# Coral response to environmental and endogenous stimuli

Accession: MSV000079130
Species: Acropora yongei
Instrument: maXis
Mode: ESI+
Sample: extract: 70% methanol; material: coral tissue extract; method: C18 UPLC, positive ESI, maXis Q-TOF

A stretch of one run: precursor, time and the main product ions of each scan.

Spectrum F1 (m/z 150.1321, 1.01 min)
{"ms2": [[94.0715, 10], [106.0620, 12], [107.0490, 9], [107.0757, 14], [116.9312, 22], [120.0797, 12], [121.0814, 10], [122.1063, 11], [134.0964, 97], [134.9431, 24], [135.0789, 6], [135.1047, 100], [136.1072, 18], [150.1294, 38]]}

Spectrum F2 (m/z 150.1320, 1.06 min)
{"ms2": [[45.0522, 12], [90.9988, 11], [93.0722, 13], [105.0594, 13], [109.0908, 9], [120.0820, 20], [120.9368, 13], [121.0813, 10], [122.1018, 11], [134.0968, 77], [134.9423, 12], [135.1028, 100], [136.1045, 28], [136.9402, 5], [137.0777, 8], [148.1194, 14], [150.1292, 18]]}

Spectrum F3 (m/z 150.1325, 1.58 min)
{"ms2": [[91.0539, 6], [119.0706, 7], [120.0807, 20], [131.9217, 7], [134.0969, 41], [135.1040, 100], [136.1052, 18], [136.9729, 5], [138.9598, 7]]}

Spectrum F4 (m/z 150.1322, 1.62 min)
{"ms2": [[90.9780, 9], [95.0682, 7], [98.9749, 10], [104.0114, 9], [107.0839, 7], [108.0810, 10], [116.9319, 9], [120.0816, 31], [121.0951, 10], [133.9801, 6], [134.0953, 47], [135.1032, 100], [136.1087, 18]]}

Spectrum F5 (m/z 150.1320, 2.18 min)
{"ms2": [[105.0589, 13], [106.0636, 14], [107.0490, 13], [119.0695, 17], [120.0785, 17], [122.0953, 15], [134.0949, 56], [135.1031, 100], [136.0034, 4], [136.1081, 23], [148.1099, 9], [150.1325, 16]]}

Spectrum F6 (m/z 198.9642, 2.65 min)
{"ms2": [[115.9769, 14], [121.9348, 14], [122.9499, 24], [128.9488, 14], [130.9657, 26], [131.9789, 14], [133.0258, 15], [134.9448, 14], [140.9577, 57], [153.9428, 16], [156.9624, 100], [157.9642, 14], [158.9697, 67], [162.9347, 21], [175.9479, 17], [175.9743, 27], [176.9814, 28], [192.9889, 17]]}

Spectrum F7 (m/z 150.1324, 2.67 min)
{"ms2": [[104.0089, 5], [107.0778, 11], [116.9305, 8], [117.0683, 8], [119.0729, 11], [120.0783, 29], [121.0836, 10], [122.0931, 10], [128.9872, 11], [134.0958, 42], [134.9425, 8], [135.1036, 100], [136.1070, 50]]}

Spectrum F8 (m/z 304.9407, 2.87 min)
{"ms2": [[116.0906, 61], [119.0816, 56], [123.0803, 72], [193.9493, 47], [201.0418, 52], [215.8954, 58], [218.9326, 69], [227.8794, 75], [234.0226, 79], [237.9143, 64], [240.8672, 57], [243.1397, 40], [260.1026, 70], [263.9024, 100], [264.1269, 59], [264.9062, 85], [269.1347, 52], [280.9501, 91]]}

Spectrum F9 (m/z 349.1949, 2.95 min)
{"ms2": [[134.9425, 63], [199.0741, 53], [205.9360, 96], [213.8911, 64], [217.0754, 64], [222.9468, 100], [224.0029, 56], [225.8894, 66], [238.8852, 84], [240.9351, 63], [250.8619, 66], [262.9250, 79], [264.8745, 59], [267.9051, 77], [290.9108, 95], [331.0175, 69], [340.3665, 86], [347.1967, 74]]}

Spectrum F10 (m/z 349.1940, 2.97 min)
{"ms2": [[108.0871, 99], [123.0404, 79], [133.0648, 71], [135.0811, 85], [139.0021, 59], [178.8822, 80], [205.0771, 100], [212.9170, 82], [215.1035, 58], [234.9335, 73], [236.8837, 59], [242.9103, 67], [242.9440, 77], [251.0667, 68], [252.9148, 71], [270.1344, 65], [297.3374, 94], [309.1583, 67]]}

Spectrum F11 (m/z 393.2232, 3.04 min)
{"ms2": [[123.0405, 43], [149.0222, 100], [150.0246, 57], [197.0827, 46], [197.9301, 46], [240.9105, 44], [240.9414, 46], [246.9810, 46], [259.0765, 62], [281.0968, 50], [283.1393, 51], [308.8228, 46], [315.8855, 44], [316.8554, 57], [328.8919, 50], [350.9672, 44], [356.8828, 50], [368.8547, 52]]}

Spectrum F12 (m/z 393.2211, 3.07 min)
{"ms2": [[111.0558, 75], [149.0248, 83], [165.0557, 99], [238.9008, 68], [254.9354, 69], [258.8845, 80], [263.0253, 85], [269.9157, 88], [288.8881, 100], [291.8725, 69], [308.8999, 96], [308.9454, 75], [312.9003, 81], [316.8518, 76], [322.8959, 69], [327.8967, 69], [337.1361, 71], [340.8737, 75]]}

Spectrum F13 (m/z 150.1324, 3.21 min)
{"ms2": [[91.0539, 6], [92.0479, 4], [94.0888, 6], [97.9972, 5], [104.0779, 3], [106.0648, 4], [107.0727, 5], [119.0685, 3], [120.0811, 15], [121.0726, 5], [122.1027, 7], [130.9292, 5], [134.0972, 50], [134.9401, 4], [135.1032, 100], [136.1058, 23], [148.1146, 2], [150.1301, 6]]}

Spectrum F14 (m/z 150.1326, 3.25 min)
{"ms2": [[91.0558, 5], [106.9769, 8], [107.0716, 5], [108.0769, 7], [115.0572, 5], [116.9329, 12], [118.0631, 5], [119.0707, 6], [120.0800, 36], [121.0848, 13], [122.0161, 4], [122.1019, 5], [134.0969, 50], [134.9415, 6], [135.1036, 100], [136.1073, 18], [137.1174, 6], [142.0004, 5]]}

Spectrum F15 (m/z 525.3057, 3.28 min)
{"ms2": [[161.9788, 63], [200.8866, 57], [277.1269, 58], [283.1292, 60], [292.8932, 65], [295.1488, 54], [298.9321, 100], [323.1067, 71], [329.8345, 55], [336.9788, 61], [341.8883, 55], [352.4190, 81], [366.8773, 81], [438.3093, 60], [456.7617, 60], [457.3020, 78], [469.8438, 90], [474.4059, 59]]}

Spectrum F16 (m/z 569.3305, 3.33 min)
{"ms2": [[156.8978, 48], [267.1273, 57], [330.0878, 61], [358.7426, 66], [370.9984, 53], [375.8633, 48], [378.4103, 69], [400.8629, 69], [410.8783, 100], [413.2538, 70], [423.8642, 76], [440.8590, 61], [445.8709, 54], [447.9745, 75], [474.8961, 49], [486.8011, 53], [501.8629, 51], [544.2151, 51]]}

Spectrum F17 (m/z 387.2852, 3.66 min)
{"ms2": [[178.1209, 23], [196.1301, 2], [205.1304, 100], [206.1324, 14], [298.8425, 3]]}

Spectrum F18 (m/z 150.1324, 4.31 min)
{"ms2": [[83.0077, 5], [91.0503, 5], [93.0706, 3], [103.0534, 3], [116.9295, 4], [120.0797, 28], [120.9394, 4], [121.0840, 5], [122.0911, 4], [134.0952, 66], [134.1348, 5], [134.9427, 4], [135.0422, 5], [135.1041, 100], [135.1377, 6], [136.1065, 20], [148.1078, 4], [150.1288, 7]]}

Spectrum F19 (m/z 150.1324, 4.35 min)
{"ms2": [[90.9761, 3], [91.0520, 4], [96.9970, 4], [100.9707, 3], [105.0560, 5], [106.0523, 4], [106.0605, 3], [107.0728, 5], [108.0810, 4], [115.0507, 3], [118.0633, 3], [120.0798, 16], [121.0898, 9], [134.0961, 77], [135.1039, 100], [136.1073, 16], [138.9740, 4], [148.1104, 3]]}

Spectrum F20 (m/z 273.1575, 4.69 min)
{"ms2": [[95.0885, 26], [107.0852, 30], [113.9860, 21], [131.9977, 24], [133.0989, 37], [150.0114, 18], [172.0941, 39], [172.1202, 20], [173.1299, 18], [197.1069, 19], [206.1113, 38], [213.1584, 20], [222.1368, 35], [226.1171, 26], [235.1271, 32], [244.1296, 100], [253.1385, 51], [256.0806, 19]]}

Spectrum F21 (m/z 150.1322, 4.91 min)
{"ms2": [[91.0549, 3], [93.0570, 2], [106.0711, 3], [107.0722, 6], [117.0704, 2], [118.0609, 2], [119.0745, 3], [120.0804, 15], [120.1002, 3], [122.0957, 3], [134.0969, 46], [134.1784, 2], [134.9431, 3], [135.1032, 100], [136.1054, 14], [137.1058, 2], [148.1127, 3]]}

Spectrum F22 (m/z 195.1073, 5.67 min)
{"ms2": [[93.0723, 16], [95.0487, 32], [96.0525, 12], [110.9739, 14], [116.0626, 14], [120.9982, 15], [121.0270, 100], [121.0529, 19], [149.0554, 19], [151.0012, 12], [156.9625, 12], [173.0664, 15], [174.9749, 18], [175.8053, 6], [189.0580, 15]]}

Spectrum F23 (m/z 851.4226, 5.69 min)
{"ms2": [[192.9392, 2], [267.1634, 2], [328.9140, 2], [357.8690, 3], [370.8723, 2], [437.1941, 100], [437.4896, 2], [438.1971, 43], [439.2004, 11], [710.6793, 2]]}

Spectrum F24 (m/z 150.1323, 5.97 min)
{"ms2": [[91.0556, 5], [92.0576, 2], [93.0571, 3], [94.0675, 3], [94.0948, 3], [105.0533, 3], [106.0774, 3], [107.0717, 4], [108.0801, 5], [117.0699, 3], [120.0808, 20], [121.0835, 4], [132.0849, 3], [134.0957, 93], [134.9427, 3], [135.1039, 100], [136.1084, 20], [148.1141, 6]]}

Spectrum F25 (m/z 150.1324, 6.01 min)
{"ms2": [[90.9781, 3], [91.0578, 5], [94.0639, 4], [96.0820, 2], [103.0533, 3], [105.0692, 3], [106.0648, 5], [107.0749, 3], [120.0805, 28], [122.0963, 3], [122.8928, 2], [132.0797, 3], [134.0967, 51], [134.9427, 3], [135.0779, 3], [135.1039, 100], [136.1076, 13], [137.1083, 5]]}

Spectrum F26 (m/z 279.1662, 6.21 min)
{"ms2": [[117.9332, 17], [121.0287, 22], [123.0801, 13], [124.9662, 12], [136.1169, 15], [149.0228, 100], [150.0244, 14], [150.0439, 14], [151.0279, 13], [152.9540, 12], [174.8801, 14], [192.1046, 13], [194.0847, 12], [195.0869, 31], [202.1293, 15], [224.1261, 26], [225.1329, 11], [235.8921, 13]]}

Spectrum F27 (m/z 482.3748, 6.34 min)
{"ms2": [[97.0617, 14], [104.1071, 100], [109.0951, 14], [124.9998, 15], [184.0741, 71], [185.0732, 14], [207.0572, 14], [237.9634, 17], [240.0587, 18], [249.1219, 22], [261.0245, 16], [284.8799, 20], [311.1810, 18], [365.2591, 16], [371.1669, 14], [389.3357, 18], [409.1614, 14], [465.3553, 22]]}

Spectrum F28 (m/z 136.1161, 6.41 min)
{"ms2": [[91.0408, 15], [92.0481, 14], [106.0635, 40], [115.9664, 18], [120.0782, 100], [121.0874, 48], [122.0911, 17], [134.0956, 18]]}

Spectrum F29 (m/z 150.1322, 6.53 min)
{"ms2": [[106.0654, 5], [107.0728, 3], [118.0654, 3], [120.0807, 25], [134.0964, 47], [135.1040, 100], [136.1074, 12], [148.1135, 2]]}

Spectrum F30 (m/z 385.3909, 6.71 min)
{"ms2": [[117.0685, 7], [127.1476, 7], [175.1469, 7], [188.9192, 8], [202.9149, 6], [242.9047, 8], [246.9162, 8], [266.9102, 9], [267.2715, 7], [270.9015, 8], [271.0915, 7], [317.3916, 9], [318.8470, 8], [323.3976, 11], [324.3260, 100], [325.3299, 26], [325.3726, 8], [326.3390, 7]]}

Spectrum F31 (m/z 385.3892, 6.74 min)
{"ms2": [[95.0820, 8], [161.1116, 11], [166.9432, 10], [167.0667, 11], [191.1440, 8], [193.0832, 14], [199.1168, 7], [235.0655, 8], [247.8958, 8], [261.0349, 11], [295.1086, 9], [315.2216, 7], [316.1587, 9], [324.3241, 100], [325.3261, 16], [326.3235, 8], [326.3531, 10], [348.8499, 10]]}

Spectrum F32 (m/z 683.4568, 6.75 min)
{"ms2": [[133.0813, 66], [180.1468, 71], [211.1500, 97], [221.1236, 65], [240.0593, 77], [263.1614, 65], [267.0791, 77], [333.1291, 90], [349.2328, 68], [358.8867, 76], [425.2060, 81], [463.0924, 79], [504.7930, 74], [533.8248, 66], [551.4317, 100], [562.7380, 66], [572.7960, 79], [610.8406, 69]]}

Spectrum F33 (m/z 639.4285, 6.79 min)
{"ms2": [[227.0817, 49], [234.1262, 65], [237.1170, 69], [272.1700, 48], [301.1456, 100], [349.0797, 62], [361.2426, 45], [387.1557, 48], [453.9634, 56], [462.8561, 46], [478.2809, 47], [493.3041, 47], [512.7826, 47], [521.3174, 47], [538.8200, 47], [545.8183, 57], [567.3637, 59], [626.9698, 45]]}

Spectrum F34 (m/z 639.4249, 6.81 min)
{"ms2": [[147.1089, 67], [174.0104, 89], [204.1038, 86], [249.0968, 67], [267.1143, 70], [270.3134, 100], [284.9942, 74], [301.1765, 86], [311.8977, 86], [413.2699, 75], [416.8501, 93], [439.2099, 77], [460.9354, 72], [473.8125, 70], [526.2361, 77], [552.0662, 96], [554.8473, 86], [575.4030, 75]]}

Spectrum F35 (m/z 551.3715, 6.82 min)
{"ms2": [[127.0732, 78], [140.9613, 82], [201.1039, 72], [225.1065, 97], [283.0154, 69], [296.9021, 90], [317.2133, 68], [319.2370, 79], [328.8920, 100], [350.8664, 93], [359.8479, 90], [369.2830, 71], [389.2415, 83], [404.8334, 74], [423.8478, 72], [472.9681, 85], [527.7850, 76], [537.2686, 68]]}

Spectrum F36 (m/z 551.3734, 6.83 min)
{"ms2": [[135.0025, 83], [181.9459, 83], [225.0735, 66], [243.2078, 68], [270.3079, 73], [284.8697, 89], [294.1273, 75], [301.1382, 73], [332.1915, 100], [335.2127, 75], [353.1477, 90], [379.2582, 73], [405.2976, 84], [443.3400, 83], [463.3351, 79], [476.2802, 77], [484.7960, 73], [497.8400, 68]]}

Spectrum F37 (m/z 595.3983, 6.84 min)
{"ms2": [[139.1124, 58], [186.9214, 66], [205.1570, 77], [207.0885, 70], [208.0175, 65], [253.1112, 66], [298.9182, 69], [321.1526, 70], [386.8771, 64], [419.3157, 71], [432.3297, 64], [459.1762, 75], [473.3010, 69], [493.2724, 68], [498.2886, 74], [517.3798, 100], [532.3389, 70], [592.4213, 61]]}

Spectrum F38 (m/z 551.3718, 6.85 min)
{"ms2": [[161.1240, 67], [193.0857, 82], [221.0818, 56], [228.0394, 81], [237.0711, 72], [265.1049, 82], [297.1939, 86], [307.1187, 68], [339.1491, 68], [349.1468, 59], [391.2784, 62], [392.8783, 57], [395.1736, 58], [418.3389, 73], [419.2756, 100], [426.8279, 62], [481.3151, 65], [549.3828, 85]]}

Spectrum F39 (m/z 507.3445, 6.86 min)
{"ms2": [[122.0603, 100], [176.9395, 67], [220.9413, 75], [228.1326, 59], [263.1674, 63], [275.1594, 78], [295.1252, 66], [302.2172, 74], [333.1577, 71], [353.1409, 78], [365.1986, 63], [378.8017, 59], [382.1985, 74], [387.2850, 63], [394.8531, 66], [419.1738, 75], [435.8592, 68], [505.2886, 88]]}

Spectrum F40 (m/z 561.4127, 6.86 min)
{"ms2": [[220.9369, 77], [233.1225, 100], [249.1096, 63], [251.0829, 76], [273.1822, 60], [288.9340, 63], [317.2313, 84], [339.1527, 67], [345.0349, 81], [346.8709, 79], [351.1913, 71], [357.1502, 67], [403.2495, 83], [412.9345, 71], [421.2667, 73], [423.2829, 70], [424.1759, 61], [497.3747, 61]]}

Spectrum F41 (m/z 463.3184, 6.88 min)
{"ms2": [[107.0863, 70], [133.1043, 65], [135.0562, 65], [156.0766, 73], [175.9510, 70], [214.1450, 84], [231.1004, 84], [244.0722, 100], [247.1287, 62], [261.1507, 69], [276.9256, 67], [277.1474, 69], [306.0076, 75], [338.1681, 78], [365.1543, 68], [391.2711, 63], [401.1588, 64], [409.2269, 62]]}

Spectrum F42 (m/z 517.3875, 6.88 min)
{"ms2": [[111.0770, 63], [135.0516, 73], [209.0787, 70], [237.1419, 90], [243.1000, 60], [255.1329, 69], [266.1465, 60], [267.1637, 66], [268.9721, 89], [289.1396, 76], [292.8989, 73], [336.8701, 70], [339.8830, 69], [356.3050, 77], [356.8800, 66], [395.8946, 100], [405.1427, 66], [445.3090, 63]]}

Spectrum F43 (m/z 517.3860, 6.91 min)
{"ms2": [[169.0868, 57], [212.0559, 61], [253.0738, 80], [263.1224, 59], [277.1274, 61], [278.9027, 57], [297.9803, 100], [317.9693, 85], [327.0939, 66], [360.2261, 72], [388.8495, 59], [410.8748, 62], [423.9713, 66], [451.1526, 54], [451.2033, 91], [460.8036, 76], [462.8351, 63], [514.2939, 78]]}

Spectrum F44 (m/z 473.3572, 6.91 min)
{"ms2": [[187.0960, 61], [188.1183, 46], [200.9547, 87], [242.9229, 53], [261.8681, 52], [292.8937, 45], [294.8964, 50], [299.1977, 45], [301.1320, 45], [324.8589, 46], [332.8928, 62], [334.8528, 45], [336.2674, 50], [342.8980, 52], [363.2087, 49], [414.2583, 48], [439.8114, 51], [471.3113, 100]]}

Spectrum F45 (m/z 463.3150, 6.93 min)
{"ms2": [[123.0429, 26], [137.1503, 27], [142.0268, 26], [153.0850, 27], [263.2031, 24], [268.8707, 22], [294.3126, 100], [295.3203, 22], [300.9490, 26], [312.3235, 23], [354.8972, 28], [363.2314, 26], [363.2807, 21], [368.8705, 29], [403.2657, 23], [403.2977, 27], [407.2320, 23], [461.3377, 25]]}

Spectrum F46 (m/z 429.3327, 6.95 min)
{"ms2": [[90.9801, 32], [109.1078, 43], [123.0430, 37], [141.1482, 37], [145.1029, 27], [158.9639, 29], [179.1011, 24], [240.9171, 31], [269.9095, 25], [290.8978, 31], [293.1799, 25], [306.8644, 34], [307.8832, 32], [310.9183, 28], [311.2899, 100], [373.1525, 29], [404.1216, 27], [427.2601, 39]]}

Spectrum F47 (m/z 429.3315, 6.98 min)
{"ms2": [[141.0962, 52], [158.9639, 43], [171.0020, 47], [178.0478, 58], [249.9239, 56], [311.2921, 59], [312.2968, 59], [315.1961, 100], [316.1960, 72], [341.1129, 45], [370.8876, 46], [371.1483, 49], [371.8810, 56], [373.2331, 50], [375.2313, 44], [388.8612, 44], [415.7785, 49], [427.3055, 46]]}

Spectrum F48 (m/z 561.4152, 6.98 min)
{"ms2": [[162.1362, 60], [169.1256, 49], [191.0833, 53], [211.9371, 43], [289.2199, 48], [316.2043, 68], [336.8879, 48], [360.2184, 54], [373.2985, 38], [416.6799, 53], [432.2438, 46], [455.2367, 41], [460.8163, 47], [502.3584, 100], [504.1577, 47], [505.8124, 55], [546.2604, 44], [559.3339, 46]]}

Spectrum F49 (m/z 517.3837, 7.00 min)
{"ms2": [[121.0685, 78], [128.9784, 95], [219.1126, 85], [230.9308, 76], [261.1085, 93], [270.9665, 81], [271.1172, 100], [335.2571, 93], [338.8670, 69], [343.1707, 85], [400.3296, 97], [405.8195, 98], [432.8853, 75], [449.3492, 83], [457.3750, 97], [457.7965, 81], [459.2838, 100], [461.3077, 73]]}

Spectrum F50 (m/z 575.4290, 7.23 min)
{"ms2": [[107.9697, 79], [175.0969, 86], [269.9034, 81], [301.1360, 87], [324.8702, 76], [347.2128, 90], [365.2662, 71], [374.8658, 86], [379.1784, 68], [383.2428, 65], [405.1510, 78], [410.8311, 81], [426.2576, 87], [445.1790, 100], [465.9194, 78], [507.8071, 68], [520.0880, 81], [526.8268, 95]]}

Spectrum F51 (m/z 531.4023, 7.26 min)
{"ms2": [[140.9619, 66], [180.0643, 100], [194.9353, 93], [204.9728, 80], [217.1967, 83], [250.1827, 100], [255.1334, 78], [311.1789, 71], [318.9433, 90], [322.9114, 83], [336.1625, 91], [339.8800, 78], [348.1632, 76], [366.9134, 80], [370.0307, 71], [443.4135, 75], [474.2651, 80], [529.3933, 75]]}

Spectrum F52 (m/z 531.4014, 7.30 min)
{"ms2": [[124.0453, 50], [196.9354, 55], [219.1279, 62], [262.9246, 56], [275.2329, 65], [327.0587, 55], [341.2130, 55], [352.8802, 59], [361.0773, 62], [362.8683, 65], [367.9050, 100], [392.8716, 68], [394.8662, 51], [405.8566, 81], [418.2709, 62], [431.2813, 69], [494.2476, 51], [514.7690, 60]]}

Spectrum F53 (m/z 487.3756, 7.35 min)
{"ms2": [[213.0601, 76], [215.0575, 54], [220.9491, 86], [264.9580, 60], [291.1629, 55], [302.8824, 77], [306.2549, 67], [308.1594, 60], [361.2508, 64], [369.2112, 64], [377.1965, 68], [383.1725, 68], [384.8690, 58], [389.0030, 59], [390.8422, 83], [432.2691, 72], [485.2162, 81], [485.2841, 100]]}

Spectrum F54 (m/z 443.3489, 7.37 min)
{"ms2": [[118.9756, 40], [136.1200, 68], [161.0916, 63], [261.1284, 100], [301.0670, 56], [304.9157, 70], [314.8722, 80], [315.1124, 53], [329.0916, 55], [329.1963, 36], [394.2414, 51], [397.2939, 46], [397.8535, 55], [438.7026, 50], [440.1002, 46], [441.2094, 49]]}

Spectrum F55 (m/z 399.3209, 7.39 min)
{"ms2": [[107.9668, 68], [109.1009, 100], [135.0006, 56], [161.0978, 34], [164.9205, 61], [214.0052, 71], [216.0977, 46], [217.1053, 39], [264.9464, 50], [275.0706, 62], [282.9892, 48], [283.2705, 56], [287.1221, 52], [301.1011, 44], [312.2604, 49], [329.2140, 35], [357.2447, 47], [361.3112, 36]]}

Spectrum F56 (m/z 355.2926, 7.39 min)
{"ms2": [[139.1105, 79], [142.0174, 76], [154.0938, 61], [173.0853, 73], [214.9174, 84], [219.0745, 46], [220.9342, 61], [222.9129, 67], [242.8889, 100], [245.0868, 78], [248.0211, 87], [257.0661, 84], [276.8924, 82], [292.9075, 82], [294.1691, 100], [294.8932, 45], [314.8577, 55], [330.9025, 66]]}

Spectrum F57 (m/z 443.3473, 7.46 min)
{"ms2": [[107.0844, 48], [125.0203, 66], [197.0388, 72], [207.1353, 49], [222.9359, 47], [230.0974, 68], [230.8981, 77], [262.7261, 47], [301.1396, 47], [303.0421, 45], [305.2913, 40], [315.1903, 55], [331.1167, 68], [351.0395, 68], [359.0720, 49], [404.8309, 100], [414.8508, 78], [441.2493, 46]]}

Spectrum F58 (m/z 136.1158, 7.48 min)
{"ms2": [[94.0679, 14], [96.0802, 15], [102.0458, 18], [106.0646, 14], [107.0720, 18], [109.0851, 19], [118.0700, 24], [120.0800, 42], [121.0862, 100], [121.9418, 5], [122.0900, 21], [124.0807, 15], [134.0941, 14], [136.1137, 50]]}

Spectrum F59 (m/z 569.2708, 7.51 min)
{"ms2": [[107.9654, 86], [177.0958, 66], [192.9172, 69], [226.1382, 61], [226.9539, 93], [256.1191, 64], [269.1449, 73], [276.1178, 81], [288.9154, 80], [312.2919, 83], [322.8819, 77], [353.2009, 57], [354.8598, 57], [356.2896, 87], [357.2031, 69], [418.8848, 69], [433.8591, 73], [480.0631, 100]]}

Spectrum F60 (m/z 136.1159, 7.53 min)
{"ms2": [[93.0726, 16], [104.0499, 19], [117.0579, 12], [120.0810, 72], [121.0892, 100], [121.1087, 15], [121.8627, 7], [131.0756, 11], [134.0958, 14]]}

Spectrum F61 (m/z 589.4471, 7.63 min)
{"ms2": [[118.9733, 72], [197.1166, 94], [203.0705, 81], [203.9052, 78], [221.1501, 72], [235.1172, 77], [267.1505, 81], [283.1130, 72], [289.1456, 83], [322.2457, 89], [325.6594, 70], [334.2823, 91], [336.3002, 100], [367.0801, 72], [391.8615, 75], [396.8372, 83], [433.8591, 75], [587.3524, 80]]}

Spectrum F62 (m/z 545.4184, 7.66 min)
{"ms2": [[221.1353, 49], [232.9252, 76], [279.9207, 76], [292.8971, 63], [294.8521, 75], [301.8820, 84], [333.2815, 61], [333.9285, 81], [340.8594, 81], [348.1845, 63], [375.2661, 61], [394.8851, 52], [395.4825, 61], [412.2880, 49], [418.2212, 75], [491.7455, 67], [497.8102, 100], [539.0931, 51]]}

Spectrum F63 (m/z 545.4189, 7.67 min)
{"ms2": [[259.0937, 68], [275.0878, 65], [276.9328, 82], [305.1629, 74], [306.1441, 100], [312.9016, 51], [314.2443, 56], [319.1887, 56], [331.2292, 88], [333.2752, 64], [362.8534, 89], [367.1689, 54], [428.2822, 57], [474.9763, 81], [486.3379, 63], [491.1910, 75], [500.3682, 63], [543.7951, 51]]}

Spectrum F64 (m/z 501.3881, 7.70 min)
{"ms2": [[129.0667, 65], [216.0919, 86], [216.9001, 74], [226.9568, 79], [230.1362, 86], [235.1265, 70], [239.1350, 94], [243.2147, 56], [250.0877, 100], [310.8553, 65], [384.8181, 88], [391.2788, 58], [394.8418, 74], [425.3003, 52], [441.2653, 64], [498.3256, 56], [499.2986, 70], [499.3473, 79]]}

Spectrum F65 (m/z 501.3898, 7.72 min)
{"ms2": [[132.0931, 64], [158.9659, 50], [195.0620, 46], [220.9334, 55], [226.9559, 84], [264.9099, 62], [273.1388, 54], [279.8799, 55], [296.1134, 66], [300.8791, 61], [308.9238, 81], [318.9059, 100], [327.1613, 47], [386.8494, 43], [408.2676, 64], [444.2075, 69], [447.3463, 62], [484.2480, 53]]}

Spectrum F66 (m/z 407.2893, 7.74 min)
{"ms2": [[107.9674, 24], [123.0451, 24], [135.0005, 19], [170.0586, 26], [177.1249, 23], [185.0084, 24], [223.0987, 32], [237.1140, 19], [281.1686, 42], [282.1726, 22], [284.8904, 23], [295.1529, 100], [296.1627, 23], [317.1832, 20], [359.2407, 21], [381.2266, 20], [392.4012, 20], [405.3024, 21]]}

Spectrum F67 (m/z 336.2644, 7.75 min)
{"ms2": [[107.0141, 9], [107.0841, 11], [116.1529, 6], [151.0944, 10], [183.0995, 9], [186.9299, 10], [195.0903, 15], [207.8801, 7], [223.8693, 6], [224.1282, 100], [224.2119, 4], [225.1275, 19], [260.9091, 8], [275.1595, 9], [278.1785, 7], [292.9276, 7], [294.8997, 8], [334.2017, 6]]}

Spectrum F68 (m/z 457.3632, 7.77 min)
{"ms2": [[112.9879, 70], [138.0635, 78], [153.0559, 79], [162.9359, 70], [175.1498, 91], [201.0653, 73], [205.1210, 68], [223.0995, 92], [295.2016, 87], [313.2044, 71], [314.2207, 84], [327.8764, 100], [333.8313, 70], [347.1317, 68], [383.1732, 87], [389.2354, 83], [399.2127, 98], [455.2424, 73]]}

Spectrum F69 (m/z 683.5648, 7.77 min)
{"ms2": [[123.0433, 9], [262.9263, 8], [334.8830, 9], [347.2837, 9], [351.1889, 8], [353.1534, 9], [353.1945, 11], [353.2668, 100], [354.2660, 25], [356.3132, 8], [357.1665, 10], [379.8458, 8], [391.2523, 8], [399.2008, 9], [401.1118, 9], [452.8464, 11], [504.9148, 9], [551.7834, 10]]}

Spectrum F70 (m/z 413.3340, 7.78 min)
{"ms2": [[129.0512, 48], [162.9385, 43], [177.0090, 37], [206.1170, 42], [206.9493, 41], [217.1088, 41], [239.1633, 53], [277.1083, 45], [281.1048, 34], [292.8469, 49], [295.1776, 41], [300.9258, 45], [313.2050, 79], [323.2299, 44], [331.2168, 100], [343.8653, 34], [371.1457, 52], [411.2271, 49]]}

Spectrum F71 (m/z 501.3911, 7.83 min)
{"ms2": [[137.0622, 84], [158.9745, 95], [220.9319, 67], [226.9491, 84], [233.1113, 78], [261.7242, 80], [285.0898, 92], [295.1299, 100], [311.1125, 69], [321.0440, 73], [321.8861, 91], [329.1500, 89], [343.1831, 67], [353.2583, 78], [367.2302, 73], [384.9052, 69], [385.2840, 66], [389.2946, 66]]}

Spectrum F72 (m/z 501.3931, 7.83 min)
{"ms2": [[128.9521, 98], [145.0462, 68], [155.0201, 95], [213.1106, 92], [226.9514, 100], [229.1001, 77], [232.9175, 65], [270.9191, 73], [280.9089, 83], [339.1477, 90], [343.2393, 92], [368.8194, 73], [373.3124, 82], [404.8405, 80], [408.8628, 73], [411.2607, 68], [412.8322, 70], [478.2625, 67]]}

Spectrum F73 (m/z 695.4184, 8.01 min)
{"ms2": [[158.9663, 72], [163.1081, 88], [200.9545, 88], [272.9454, 78], [319.1696, 90], [335.1731, 93], [340.8591, 63], [349.2068, 60], [378.3370, 87], [380.3022, 75], [422.3661, 78], [426.8731, 87], [447.4779, 97], [479.8578, 72], [500.9184, 100], [535.8353, 62], [549.3811, 60], [693.4670, 73]]}

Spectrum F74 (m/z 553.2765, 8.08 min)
{"ms2": [[193.0714, 64], [194.1154, 86], [205.0828, 93], [220.9334, 98], [226.9508, 60], [262.9289, 91], [315.2593, 88], [352.2094, 62], [367.1286, 66], [392.1755, 62], [402.6613, 74], [409.2696, 79], [419.1997, 98], [433.3149, 95], [439.3302, 69], [510.3283, 100], [546.0961, 64], [550.2571, 69]]}
